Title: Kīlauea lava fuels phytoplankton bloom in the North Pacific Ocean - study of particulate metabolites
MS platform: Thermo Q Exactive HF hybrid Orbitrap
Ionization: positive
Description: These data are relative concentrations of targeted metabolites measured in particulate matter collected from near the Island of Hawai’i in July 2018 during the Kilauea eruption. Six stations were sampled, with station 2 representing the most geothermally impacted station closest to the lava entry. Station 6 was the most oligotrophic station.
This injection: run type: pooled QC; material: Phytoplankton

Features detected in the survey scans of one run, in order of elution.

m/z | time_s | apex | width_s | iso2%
111.021 | 783 | 7.0e5 | 3 | -
198.017 | 783 | 6.0e4 | 6 | -
143.060 | 783 | 2.8e5 | 259 | -
123.041 | 784 | 5.7e5 | 5 | -
199.988 | 784 | 4.0e5 | 2 | -
103.956 | 785 | 2.4e5 | 40 | -
102.041 | 785 | 6.4e4 | 13 | -
131.035 | 785 | 4.8e4 | 8 | -
122.558 | 785 | 4.4e4 | 12 | -
199.988 | 785 | 4.0e5 | 5 | -
95.050 | 785 | 6.5e4 | 9 | -
338.342 | 786 | 7.7e5 | 3 | -
391.284 | 787 | 3.0e5 | 4 | -
111.538 | 787 | 3.9e4 | 7 | -
172.956 | 787 | 4.9e5 | 114 | -
131.035 | 788 | 5.7e4 | 2 | -
183.988 | 788 | 3.7e4 | 4 | -
102.533 | 788 | 2.7e5 | 72 | -
215.980 | 789 | 3.5e5 | 8 | -
628.195 | 789 | 3.5e4 | 1 | -
156.991 | 789 | 1.6e5 | 1 | -
222.581 | 789 | 4.9e4 | 5 | -
131.035 | 789 | 4.1e4 | 2 | -
209.987 | 791 | 2.5e5 | 476 | -
156.991 | 791 | 1.7e5 | 2 | -
214.986 | 791 | 7.5e4 | 31 | -
131.035 | 791 | 4.0e4 | 3 | -
102.043 | 791 | 4.8e4 | 9 | -
102.042 | 791 | 4.2e4 | 17 | -
199.988 | 792 | 3.8e5 | 5 | -
124.042 | 792 | 8.3e4 | 3 | -
102.028 | 792 | 5.0e4 | 2 | -
144.968 | 792 | 3.6e4 | 63 | -
91.030 | 793 | 1.2e5 | 17 | -
183.988 | 793 | 3.4e4 | 2 | -
133.033 | 793 | 3.4e4 | 12 | -
214.943 | 794 | 3.1e5 | 404 | -
111.021 | 794 | 7.0e5 | 7 | -
222.582 | 794 | 5.0e4 | 4 | -
111.538 | 794 | 3.5e4 | 4 | -
124.041 | 795 | 7.2e4 | 3 | -
222.582 | 796 | 4.3e4 | 2 | -
131.035 | 796 | 4.0e4 | 2 | -
111.024 | 796 | 3.5e4 | 6 | -
199.988 | 797 | 3.8e5 | 2 | -
156.991 | 797 | 1.7e5 | 13 | -
188.563 | 797 | 6.8e4 | 1 | -
124.041 | 798 | 6.9e4 | 4 | -
122.538 | 798 | 4.1e4 | 3 | -
131.035 | 798 | 5.2e4 | 2 | -
111.021 | 798 | 7.1e5 | 4 | -
95.050 | 799 | 5.4e4 | 6 | -
123.041 | 799 | 6.0e5 | 20 | -
102.041 | 799 | 6.0e4 | 7 | -
222.582 | 800 | 4.3e4 | 3 | -
131.035 | 800 | 3.6e4 | 3 | -
111.021 | 801 | 7.1e5 | 2 | -
131.035 | 802 | 4.8e4 | 4 | -
97.515 | 802 | 3.6e4 | 24 | -
199.988 | 802 | 3.7e5 | 5 | -
124.041 | 802 | 7.5e4 | 4 | -
111.021 | 805 | 6.4e5 | 2 | -
199.988 | 805 | 3.5e5 | 2 | -
124.041 | 805 | 7.7e4 | 4 | -
144.996 | 805 | 3.3e4 | 4 | -
122.538 | 806 | 3.7e4 | 2 | -
111.021 | 807 | 6.9e5 | 6 | -
199.988 | 807 | 3.3e5 | 2 | -
124.041 | 807 | 7.3e4 | 8 | -
122.557 | 808 | 3.7e4 | 5 | -
131.035 | 808 | 4.8e4 | 4 | -
214.986 | 809 | 6.7e4 | 9 | -
90.009 | 809 | 3.4e4 | 14 | -
199.988 | 809 | 3.3e5 | 3 | -
102.042 | 809 | 4.8e4 | 6 | -
144.995 | 809 | 4.7e4 | 3 | -
419.316 | 810 | 5.0e4 | 8 | -
222.582 | 811 | 4.3e4 | 3 | -
132.035 | 812 | 7.3e4 | 63 | -
102.042 | 812 | 4.6e4 | 11 | -
111.021 | 812 | 6.6e5 | 4 | -
91.030 | 813 | 1.2e5 | 17 | -
188.563 | 813 | 9.8e4 | 16 | -
95.050 | 813 | 6.6e4 | 5 | -
148.112 | 814 | 9.0e4 | 16 | -
199.988 | 814 | 3.4e5 | 4 | -
102.092 | 814 | 1.2e5 | 14 | -
199.054 | 814 | 5.7e4 | 17 | -
179.064 | 814 | 4.8e4 | 28 | -
189.060 | 814 | 4.4e4 | 8 | -
182.027 | 814 | 4.4e4 | 18 | -
160.023 | 814 | 3.6e4 | 9 | -
196.048 | 814 | 1.6e5 | 7 | -
209.077 | 814 | 6.4e4 | 10 | -
216.094 | 814 | 6.0e4 | 19 | -
222.580 | 814 | 5.0e4 | 11 | -
159.030 | 814 | 4.9e4 | 19 | -
111.538 | 814 | 4.6e4 | 3 | -
199.008 | 814 | 3.5e4 | 73 | -
199.988 | 815 | 3.2e5 | 2 | -
104.037 | 815 | 5.5e4 | 357 | -
111.021 | 817 | 6.7e5 | 3 | -
156.991 | 817 | 1.6e5 | 26 | -
199.988 | 817 | 3.1e5 | 2 | -
131.035 | 817 | 5.2e4 | 9 | -
214.983 | 819 | 3.9e4 | 30 | -
144.994 | 820 | 4.7e4 | 2 | -
102.041 | 820 | 4.5e4 | 7 | -
122.557 | 820 | 3.4e4 | 7 | -
214.986 | 820 | 7.0e4 | 51 | -
102.027 | 820 | 3.7e4 | 5 | -
131.035 | 822 | 5.2e4 | 4 | -
218.937 | 822 | 5.0e4 | 128 | -
199.988 | 823 | 2.8e5 | 2 | -
103.956 | 823 | 2.4e5 | 10 | -
111.522 | 823 | 7.6e4 | 75 | -
216.940 | 824 | 2.1e5 | 397 | -
105.045 | 824 | 1.1e5 | 109 | -
123.041 | 824 | 5.5e5 | 204 | -
111.021 | 825 | 6.7e5 | 9 | -
112.520 | 825 | 3.4e4 | 3 | -
144.996 | 825 | 3.5e4 | 8 | -
199.988 | 827 | 3.1e5 | 3 | -
222.580 | 827 | 4.7e4 | 7 | -
102.027 | 827 | 4.5e4 | 3 | -
102.042 | 827 | 3.9e4 | 5 | -
122.539 | 827 | 3.4e4 | 4 | -
111.538 | 828 | 3.7e4 | 7 | -
494.320 | 828 | 8.8e4 | 3 | -
477.293 | 828 | 6.4e4 | 3 | -
199.988 | 829 | 2.8e5 | 2 | -
91.030 | 829 | 1.3e5 | 31 | -
394.828 | 830 | 4.1e4 | 25 | -
199.988 | 830 | 2.9e5 | 1 | -
222.580 | 831 | 4.5e4 | 9 | -
95.050 | 831 | 5.2e4 | 6 | -
144.968 | 831 | 3.5e4 | 8 | -
124.041 | 832 | 6.7e4 | 3 | -
131.035 | 833 | 4.8e4 | 11 | -
531.408 | 833 | 9.2e4 | 3 | -
111.021 | 835 | 6.0e5 | 6 | -
579.546 | 835 | 3.3e4 | 7 | -
199.988 | 836 | 2.9e5 | 15 | -
124.041 | 836 | 6.4e4 | 5 | -
131.035 | 837 | 4.2e4 | 5 | -
144.970 | 840 | 4.6e4 | 3 | -
102.028 | 840 | 3.8e4 | 4 | -
122.538 | 840 | 3.3e4 | 3 | -
103.956 | 840 | 2.6e5 | 12 | -
111.021 | 841 | 6.4e5 | 2 | -
156.991 | 841 | 1.5e5 | 15 | -
124.041 | 841 | 5.8e4 | 8 | -
222.581 | 841 | 4.0e4 | 4 | -
131.035 | 842 | 3.6e4 | 4 | -
509.505 | 843 | 7.5e4 | 4 | -
95.061 | 843 | 7.1e4 | 344 | -
670.468 | 844 | 3.6e4 | 3 | -
131.035 | 844 | 3.5e4 | 3 | -
188.563 | 845 | 6.8e4 | 31 | -
95.050 | 845 | 5.0e4 | 4 | -
111.021 | 845 | 6.5e5 | 13 | -
183.988 | 845 | 3.4e4 | 8 | -
124.042 | 845 | 5.4e4 | 4 | -
197.020 | 845 | 4.2e4 | 12 | -
224.971 | 846 | 4.8e4 | 28 | -
102.042 | 846 | 3.3e4 | 7 | -
222.581 | 847 | 3.7e4 | 2 | -
199.988 | 847 | 2.5e5 | 4 | -
537.536 | 848 | 4.9e4 | 21 | -
222.579 | 848 | 4.3e4 | 2 | -
124.041 | 850 | 6.0e4 | 3 | -
144.970 | 850 | 4.5e4 | 2 | -
103.038 | 850 | 4.0e4 | 7 | -
102.027 | 850 | 3.4e4 | 2 | -
124.041 | 851 | 5.7e4 | 3 | -
222.580 | 851 | 4.0e4 | 5 | -
131.035 | 852 | 4.2e4 | 7 | -
197.020 | 852 | 4.2e4 | 4 | -
222.579 | 852 | 3.7e4 | 3 | -
103.956 | 854 | 2.3e5 | 2 | -
95.050 | 854 | 5.3e4 | 23 | -
124.041 | 854 | 7.0e4 | 7 | -
199.988 | 855 | 2.5e5 | 5 | -
91.030 | 855 | 1.3e5 | 15 | -
156.991 | 856 | 1.3e5 | 61 | -
197.020 | 856 | 4.6e4 | 3 | -
536.166 | 857 | 2.8e5 | 3 | 28
222.579 | 857 | 4.1e4 | 4 | -
131.035 | 858 | 4.1e4 | 15 | -
107.061 | 859 | 3.4e4 | 157 | -
103.956 | 859 | 2.3e5 | 1 | -
105.045 | 859 | 1.2e5 | 29 | -
197.020 | 859 | 3.8e4 | 5 | -
144.996 | 861 | 4.2e4 | 4 | -
111.021 | 862 | 6.1e5 | 15 | -
132.056 | 863 | 3.3e4 | 236 | -
199.988 | 864 | 2.2e5 | 55 | -
222.581 | 864 | 3.8e4 | 10 | -
698.499 | 864 | 3.6e4 | 3 | -
91.030 | 865 | 1.2e5 | 2 | -
559.518 | 866 | 8.0e4 | 3 | -
197.020 | 866 | 3.6e4 | 2 | -
91.030 | 867 | 1.2e5 | 1 | -
547.400 | 867 | 4.7e4 | 3 | -
124.041 | 868 | 5.7e4 | 5 | -
131.035 | 869 | 4.0e4 | 4 | -
144.997 | 870 | 3.5e4 | 6 | -
91.030 | 870 | 1.2e5 | 5 | -
565.567 | 871 | 5.3e4 | 15 | -
197.020 | 872 | 3.7e4 | 4 | -
92.037 | 873 | 3.8e5 | 449 | -
106.053 | 873 | 4.9e4 | 275 | -
188.563 | 874 | 6.6e4 | 13 | -
222.579 | 874 | 4.0e4 | 18 | -
95.050 | 874 | 4.9e4 | 23 | -
124.041 | 875 | 6.3e4 | 6 | -
197.020 | 875 | 3.3e4 | 3 | -
91.030 | 876 | 1.2e5 | 4 | -
105.045 | 876 | 1.2e5 | 10 | -
520.437 | 878 | 7.1e4 | 3 | -
222.581 | 879 | 3.5e4 | 3 | -
512.504 | 879 | 6.7e4 | 6 | -
111.021 | 881 | 5.6e5 | 17 | -
95.546 | 881 | 3.7e4 | 12 | -
233.872 | 882 | 1.4e5 | 277 | -
91.030 | 882 | 1.3e5 | 5 | -
124.041 | 883 | 5.9e4 | 6 | -
131.035 | 883 | 4.0e4 | 12 | -
235.869 | 884 | 5.5e4 | 150 | -
124.042 | 884 | 5.3e4 | 2 | -
91.030 | 885 | 1.2e5 | 3 | -
610.185 | 885 | 8.1e4 | 3 | 28
291.830 | 886 | 8.6e4 | 153 | -
289.833 | 886 | 7.1e4 | 145 | -
310.863 | 886 | 3.7e4 | 38 | -
124.041 | 887 | 6.0e4 | 5 | -
105.045 | 888 | 1.1e5 | 17 | -
587.549 | 888 | 6.7e4 | 5 | -
293.827 | 888 | 4.5e4 | 141 | -
91.030 | 889 | 1.1e5 | 2 | -
131.035 | 890 | 4.0e4 | 14 | -
91.030 | 890 | 1.1e5 | 2 | -
231.875 | 891 | 1.4e5 | 288 | -
680.481 | 894 | 3.1e5 | 3 | 14
708.512 | 894 | 1.1e5 | 3 | -
222.579 | 894 | 3.8e4 | 28 | -
91.030 | 895 | 1.2e5 | 4 | -
111.021 | 897 | 5.4e5 | 9 | -
91.030 | 898 | 1.1e5 | 2 | -
91.030 | 900 | 1.2e5 | 2 | -
124.042 | 901 | 4.8e4 | 2 | -
131.035 | 902 | 3.4e4 | 6 | -
91.030 | 902 | 1.2e5 | 3 | -
105.045 | 902 | 1.0e5 | 6 | -
111.021 | 904 | 4.8e5 | 5 | -
91.030 | 904 | 1.1e5 | 2 | -
593.598 | 907 | 2.2e5 | 6 | 10
105.045 | 907 | 1.1e5 | 8 | -
91.030 | 908 | 1.2e5 | 9 | -
111.021 | 909 | 4.7e5 | 12 | -
308.763 | 911 | 3.7e4 | 92 | -
216.096 | 912 | 5.8e4 | 37 | -
124.043 | 912 | 4.3e4 | 1 | -
105.045 | 914 | 1.0e5 | 7 | -
540.536 | 915 | 6.3e4 | 9 | -
131.035 | 915 | 3.6e4 | 5 | -
144.995 | 915 | 5.2e4 | 7 | -
144.968 | 916 | 4.2e4 | 9 | -
91.030 | 917 | 1.2e5 | 3 | -
105.045 | 919 | 1.1e5 | 3 | -
750.407 | 920 | 5.1e4 | 3 | 47
111.021 | 920 | 4.0e5 | 4 | -
91.030 | 921 | 1.2e5 | 4 | -
105.045 | 926 | 1.1e5 | 8 | -
111.021 | 926 | 4.2e5 | 14 | -
144.995 | 927 | 5.5e4 | 4 | -
131.035 | 927 | 3.3e4 | 18 | -
124.042 | 929 | 4.7e4 | 2 | -
91.030 | 930 | 1.3e5 | 9 | -
124.041 | 932 | 5.2e4 | 6 | -
91.030 | 933 | 1.1e5 | 11 | -
105.045 | 936 | 9.2e4 | 1 | -
111.021 | 937 | 3.7e5 | 6 | -
105.045 | 939 | 1.0e5 | 7 | -
111.021 | 945 | 3.6e5 | 9 | -
568.567 | 945 | 4.0e4 | 8 | -
91.030 | 945 | 1.1e5 | 4 | -
105.045 | 945 | 9.8e4 | 3 | -
144.968 | 946 | 3.3e4 | 22 | -
105.045 | 951 | 9.0e4 | 4 | -
105.045 | 954 | 8.9e4 | 2 | -
144.996 | 955 | 3.9e4 | 5 | -
111.021 | 956 | 3.2e5 | 16 | -
105.045 | 957 | 9.5e4 | 4 | -
124.041 | 959 | 5.5e4 | 8 | -
354.932 | 962 | 6.6e4 | 182 | -
105.045 | 963 | 9.5e4 | 4 | -
105.045 | 964 | 7.6e4 | 1 | -
91.030 | 966 | 1.1e5 | 100 | -
105.045 | 967 | 9.0e4 | 3 | -
144.996 | 968 | 4.9e4 | 13 | -
111.021 | 971 | 2.8e5 | 4 | -
134.097 | 972 | 3.3e4 | 16 | -
105.045 | 973 | 9.4e4 | 10 | -
111.021 | 974 | 2.7e5 | 54 | -
164.921 | 978 | 5.3e4 | 162 | -
711.070 | 980 | 2.6e5 | 217 | -
715.064 | 981 | 2.3e5 | 204 | -
717.061 | 981 | 1.3e5 | 203 | -
105.045 | 983 | 9.0e4 | 7 | -
184.030 | 984 | 1.1e5 | 514 | -
115.059 | 985 | 4.3e4 | 12 | -
297.936 | 990 | 5.5e4 | 85 | -
144.995 | 992 | 4.7e4 | 6 | -
224.989 | 995 | 5.4e4 | 343 | -
709.073 | 995 | 1.3e5 | 197 | -
144.968 | 995 | 3.7e4 | 61 | -
713.067 | 996 | 3.0e5 | 201 | -
336.053 | 996 | 5.0e4 | 169 | -
150.128 | 999 | 4.2e4 | 113 | -
187.126 | 1000 | 1.2e5 | 12 | -
216.095 | 1000 | 5.9e4 | 9 | -
140.143 | 1000 | 5.1e4 | 21 | -
171.149 | 1000 | 8.5e5 | 24 | -
199.181 | 1000 | 1.3e5 | 30 | -
144.138 | 1000 | 9.8e4 | 24 | -
186.185 | 1000 | 7.3e4 | 20 | -
198.185 | 1000 | 7.1e4 | 19 | -
228.232 | 1000 | 6.3e4 | 11 | -
216.094 | 1000 | 4.3e4 | 3 | -
101.079 | 1000 | 5.9e4 | 39 | -
174.128 | 1002 | 5.3e4 | 195 | -
115.557 | 1002 | 4.9e4 | 131 | -
199.054 | 1002 | 3.7e4 | 16 | -
152.057 | 1004 | 6.8e4 | 206 | -
216.096 | 1004 | 5.2e4 | 15 | -
144.996 | 1004 | 3.9e4 | 7 | -
144.971 | 1004 | 4.9e4 | 3 | -
158.154 | 1005 | 8.9e4 | 177 | -
248.170 | 1005 | 4.0e4 | 178 | -
105.045 | 1006 | 8.8e4 | 70 | -
707.076 | 1006 | 3.6e4 | 181 | -
115.060 | 1007 | 3.5e4 | 27 | -
275.853 | 1007 | 4.6e4 | 127 | -
114.559 | 1011 | 2.7e5 | 206 | -
144.995 | 1012 | 5.0e4 | 10 | -
217.894 | 1013 | 5.7e4 | 138 | -
198.965 | 1014 | 9.4e4 | 129 | -
144.968 | 1014 | 4.4e4 | 9 | -
216.096 | 1018 | 3.4e4 | 10 | -
104.107 | 1020 | 1.6e5 | 110 | -
340.047 | 1021 | 7.2e4 | 193 | -
144.994 | 1026 | 4.9e4 | 6 | -
250.988 | 1044 | 8.5e4 | 155 | -
144.994 | 1044 | 4.8e4 | 10 | -
144.971 | 1050 | 4.6e4 | 3 | -
144.968 | 1054 | 3.4e4 | 16 | -
265.004 | 1056 | 3.9e4 | 169 | -
179.041 | 1056 | 3.3e4 | 176 | -
225.196 | 1056 | 6.9e4 | 132 | -
110.522 | 1057 | 4.5e4 | 7 | -
173.078 | 1057 | 5.1e4 | 79 | -
169.089 | 1057 | 3.4e4 | 57 | -
341.009 | 1058 | 4.6e4 | 109 | -
317.820 | 1058 | 3.3e4 | 74 | -
144.996 | 1058 | 3.7e4 | 6 | -
720.020 | 1059 | 1.1e5 | 169 | -
215.897 | 1059 | 5.1e4 | 120 | -
196.007 | 1059 | 8.7e4 | 151 | -
720.981 | 1060 | 5.1e4 | 86 | -
338.050 | 1060 | 9.1e4 | 191 | -
343.006 | 1061 | 7.9e4 | 149 | -
200.962 | 1061 | 7.1e4 | 134 | -
345.003 | 1061 | 6.8e4 | 136 | -
198.862 | 1061 | 4.3e4 | 159 | -
138.907 | 1061 | 4.0e4 | 55 | -
177.044 | 1062 | 3.4e4 | 183 | -
144.971 | 1062 | 4.4e4 | 3 | -
194.010 | 1063 | 1.1e5 | 159 | -
110.522 | 1064 | 4.4e4 | 6 | -
718.023 | 1065 | 1.5e5 | 171 | -
719.058 | 1065 | 5.9e4 | 178 | -
722.978 | 1065 | 5.7e4 | 94 | -
724.975 | 1065 | 4.8e4 | 66 | -
281.958 | 1065 | 4.7e4 | 71 | -
722.017 | 1066 | 6.8e4 | 150 | -
716.026 | 1066 | 1.2e5 | 175 | -
810.996 | 1066 | 3.8e4 | 33 | -
714.029 | 1067 | 7.0e4 | 170 | -
309.131 | 1068 | 3.3e4 | 83 | -
103.956 | 1069 | 3.1e5 | 210 | -
812.993 | 1069 | 4.1e4 | 64 | -
196.865 | 1069 | 4.4e4 | 158 | -
270.279 | 1072 | 5.9e4 | 117 | -
182.870 | 1072 | 3.6e4 | 36 | -
144.993 | 1073 | 6.5e4 | 6 | -
110.522 | 1073 | 4.4e4 | 3 | -
144.996 | 1074 | 4.2e4 | 10 | -
173.067 | 1074 | 4.3e4 | 81 | -
296.790 | 1074 | 6.8e4 | 58 | -
